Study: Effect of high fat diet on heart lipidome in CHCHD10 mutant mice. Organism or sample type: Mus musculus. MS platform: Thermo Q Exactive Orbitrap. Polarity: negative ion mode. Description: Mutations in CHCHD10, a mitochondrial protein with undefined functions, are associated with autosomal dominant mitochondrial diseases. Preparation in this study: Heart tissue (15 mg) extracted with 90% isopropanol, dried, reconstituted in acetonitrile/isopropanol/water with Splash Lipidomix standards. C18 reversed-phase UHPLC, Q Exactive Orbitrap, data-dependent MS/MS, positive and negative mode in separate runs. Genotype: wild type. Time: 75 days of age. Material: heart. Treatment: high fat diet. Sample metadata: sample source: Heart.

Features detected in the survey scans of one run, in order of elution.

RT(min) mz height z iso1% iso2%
20.70 841.5718 2.3e5 1 63 -
20.70 851.6140 2.0e5 1 57 25
20.70 987.6341 1.3e5 1 63 -
20.70 1558.1557 1.3e5 1 94 -
20.70 813.5387 1.3e5 1 54 -
20.70 695.5467 1.1e5 - - -
20.70 1508.1420 1.1e5 1 101 54
20.70 1145.7418 1.1e5 1 77 -
20.70 1002.5985 8.7e4 1 51 -
20.70 787.5230 8.5e4 - - -
20.70 1584.1683 7.4e4 - - -
20.70 692.3403 7.3e4 - - -
20.72 797.6484 5.9e5 1 57 14
20.72 796.5479 4.2e5 1 47 -
20.72 942.6519 3.6e5 1 52 14
20.72 870.6223 1.9e5 1 63 33
20.72 941.6354 1.9e5 - - -
20.72 790.5982 1.5e5 1 42 -
20.72 214.4217 8.6e4 - - -
20.72 1061.6384 7.3e4 - - -
20.72 1543.2462 7.3e4 - - -
20.72 1172.7587 6.5e4 - - -
20.74 902.6106 1.7e5 1 53 -
20.74 859.6320 1.6e5 - - -
20.74 1166.7691 6.8e4 1 69 -
20.76 910.6551 2.0e5 - - -
20.76 909.6451 8.5e4 - - -
20.76 998.7537 8.0e4 1 62 -
20.78 750.5812 2.8e5 1 49 -
20.78 819.6623 1.5e5 1 43 -
20.78 650.9501 7.3e4 - - -
20.80 846.6676 5.8e5 1 26 -
20.80 863.6877 4.2e5 1 56 16
20.80 1565.2364 3.2e5 1 89 -
20.80 814.6410 2.7e5 1 47 20
20.80 1515.2213 1.6e5 1 87 63
20.80 713.5694 1.2e5 - - -
20.80 1479.9545 7.0e4 - - -
20.82 1381.5421 8.8e4 2 107 -
20.82 1018.5944 8.7e4 1 65 -
20.82 987.7101 8.2e4 2 116 -
20.82 831.0378 7.4e4 - - -
20.82 676.5585 6.9e4 - - -
20.84 844.6081 7.0e5 1 46 24
20.84 915.6245 2.8e5 - - -
20.84 961.6192 2.1e5 1 59 17
20.84 207.9177 1.8e5 - - -
20.84 976.5855 1.4e5 1 59 25
20.84 832.2980 9.4e4 1 54 -
20.84 883.6914 9.2e4 1 59 -
20.84 208.1685 8.1e4 - - -
20.84 784.5854 8.1e4 - - -
20.84 1394.0480 6.9e4 2 125 -
20.84 979.5931 6.6e4 - - -
20.86 916.6374 6.1e5 1 60 15
20.86 967.6351 5.7e5 1 60 20
20.86 883.6289 2.5e5 1 52 -
20.86 1567.2472 2.2e5 1 63 27
20.86 912.6710 1.9e5 - - -
20.86 972.7404 1.8e5 1 50 -
20.86 894.6222 1.5e5 1 64 -
20.86 983.6089 9.5e4 - - -
20.86 945.6420 9.4e4 1 73 41
20.86 1055.7352 6.5e4 - - -
20.86 1029.6039 6.5e4 - - -
20.87 889.6186 3.0e5 1 47 40
20.89 816.5914 1.4e5 - - -
20.89 1036.6257 6.2e4 - - -
20.91 807.6112 5.5e5 1 25 9
20.91 1541.2379 2.3e5 1 86 46
20.91 984.6256 1.9e5 1 56 14
20.91 792.5926 1.7e5 1 45 -
20.91 1137.7357 1.2e5 1 67 -
20.91 798.5640 9.4e4 1 45 -
20.91 906.6099 8.5e4 1 63 -
20.93 933.6300 1.3e5 1 43 -
20.93 680.5449 6.6e4 - - -
20.95 629.5482 7.0e5 1 37 10
20.95 1163.7513 5.9e5 1 76 27
20.95 832.6108 5.8e5 - - -
20.95 886.6549 5.6e5 1 62 19
20.95 822.5655 5.5e5 1 44 -
20.95 839.5553 2.5e5 1 44 -
20.95 1035.6239 1.5e5 - - -
20.95 849.5879 1.0e5 - - -
20.95 817.5694 9.6e4 1 57 -
20.95 957.6057 8.8e4 - - -
20.95 812.5379 7.6e4 - - -
20.95 603.5334 7.2e4 - - -
20.95 1001.6123 6.7e4 - - -
20.95 1052.6134 6.6e4 1 47 -
20.97 1241.7981 2.2e5 1 72 29
20.97 890.5501 1.1e5 1 40 -
20.99 900.5990 6.5e4 - - -
21.01 1211.7496 4.1e5 1 69 -
21.01 1031.7335 1.4e5 1 67 -
21.01 769.6244 1.3e5 1 51 -
21.01 1463.9602 1.0e5 1 87 -
21.03 750.5822 2.5e5 1 42 -
21.03 738.5363 8.5e4 1 57 -
21.03 776.5972 8.2e4 - - -
21.05 798.6032 5.0e5 1 47 15
21.05 840.5759 3.6e5 1 61 25
21.05 872.5800 3.0e5 1 65 -
21.05 848.6180 1.8e5 1 42 -
21.05 725.6060 1.4e5 1 46 -
21.05 940.5675 8.9e4 1 56 -
21.05 867.5910 8.6e4 1 44 -
21.05 866.5915 8.5e4 - - -
21.05 870.5652 6.8e4 1 51 -
21.07 692.5454 2.9e5 1 43 10
21.07 857.5668 1.9e5 1 47 -
21.07 708.6161 1.5e5 1 47 -
21.07 889.5698 1.5e5 - - -
21.07 578.5509 1.4e5 1 36 -
21.07 1024.7392 1.3e5 1 47 -
21.07 824.5787 1.3e5 1 50 -
21.07 907.6948 1.1e5 1 64 27
21.07 1050.7544 8.5e4 1 63 -
21.07 908.5624 8.4e4 1 62 -
21.07 925.5544 6.7e4 1 36 -
21.07 862.5542 6.7e4 - - -
21.07 835.5842 6.3e4 1 60 -
21.09 673.5743 4.7e5 1 39 12
21.09 656.5845 3.9e5 1 44 12
21.09 743.6090 1.8e5 1 44 -
21.09 814.5595 1.5e5 1 50 -
21.09 693.5797 1.4e5 1 49 -
21.09 646.5556 1.3e5 1 53 36
21.09 831.5523 9.6e4 1 56 -
21.09 1036.7527 9.5e4 1 67 -
21.09 1279.7354 6.8e4 - - -
21.11 1004.7271 3.4e5 1 61 23
21.11 676.5894 1.8e5 1 39 -
21.11 776.6218 6.9e4 1 68 -
21.13 860.6931 6.5e5 1 27 -
21.13 822.6031 4.4e5 1 56 28
21.13 723.5362 1.9e5 1 53 -
21.13 927.6790 1.8e5 1 51 19
21.13 1021.7167 7.0e4 1 47 -
21.15 677.5459 5.0e5 1 47 -
21.15 1180.7948 1.5e5 1 59 28
21.15 1221.7723 1.3e5 1 86 42
21.15 896.6773 6.1e4 1 51 -
21.17 640.5449 5.7e5 - - -
21.17 854.6740 4.3e5 1 56 19
21.17 718.5624 1.5e5 1 44 -
21.17 871.6628 1.4e5 1 44 -
21.17 742.5768 1.3e5 1 41 -
21.17 844.6470 1.2e5 - - -
21.17 1296.7267 6.2e4 1 67 -
21.19 871.6946 3.6e5 1 56 18
21.19 792.5932 1.2e5 - - -
21.19 865.5711 8.6e4 - - -
21.19 1081.7480 6.0e4 1 72 -
21.23 834.6801 6.0e5 1 25 -
21.23 901.6633 1.7e5 1 49 -
21.23 612.5576 1.6e5 - - -
21.23 851.6667 8.2e4 1 27 -
21.23 945.6912 8.0e4 1 59 -
21.25 726.5819 4.2e5 1 51 12
21.25 764.5978 8.8e4 - - -
21.25 894.6958 6.6e4 1 49 -
21.27 877.7048 6.7e5 1 47 17
21.27 818.6293 3.9e5 1 55 41
21.27 856.6247 2.5e5 1 64 86
21.27 896.6433 2.4e5 1 90 33
21.27 947.6447 1.7e5 1 51 13
21.27 610.5416 1.5e5 - - -
21.27 1015.6300 6.4e4 1 50 -
21.29 930.6539 5.2e5 1 49 16
21.29 785.6492 3.2e5 1 46 16
21.29 929.6376 1.3e5 - - -
21.29 997.6270 6.4e4 - - -
21.31 981.6521 4.7e5 1 54 19
21.31 903.6356 2.2e5 1 51 45
21.31 998.6417 2.0e5 1 52 16
21.31 1049.6400 1.4e5 1 59 19
21.31 975.6345 1.1e5 1 51 -
21.31 1066.6281 9.1e4 1 48 -
21.31 990.6018 6.3e4 1 73 -
21.33 835.6490 7.2e5 1 56 44
21.33 717.6010 1.3e5 1 40 -
21.33 783.6117 1.1e5 1 39 -
21.33 1055.7344 1.1e5 1 64 -
21.33 971.6226 9.8e4 1 64 37
21.33 920.6270 9.2e4 1 64 45
21.33 986.7565 8.0e4 1 64 -
21.35 830.6089 5.9e5 1 52 -
21.37 893.6678 1.6e5 1 65 28
21.37 891.5868 1.4e5 1 53 -
21.37 726.6274 9.6e4 1 48 -
21.37 769.3534 8.7e4 - - -
21.37 768.5925 7.8e4 1 46 -
21.37 716.5976 7.0e4 - - -
21.37 869.6058 6.4e4 - - -
21.37 600.5130 6.1e4 - - -
21.39 820.6466 4.0e5 1 50 15
21.39 874.5960 3.2e5 1 54 -
21.39 627.5324 2.4e5 - - -
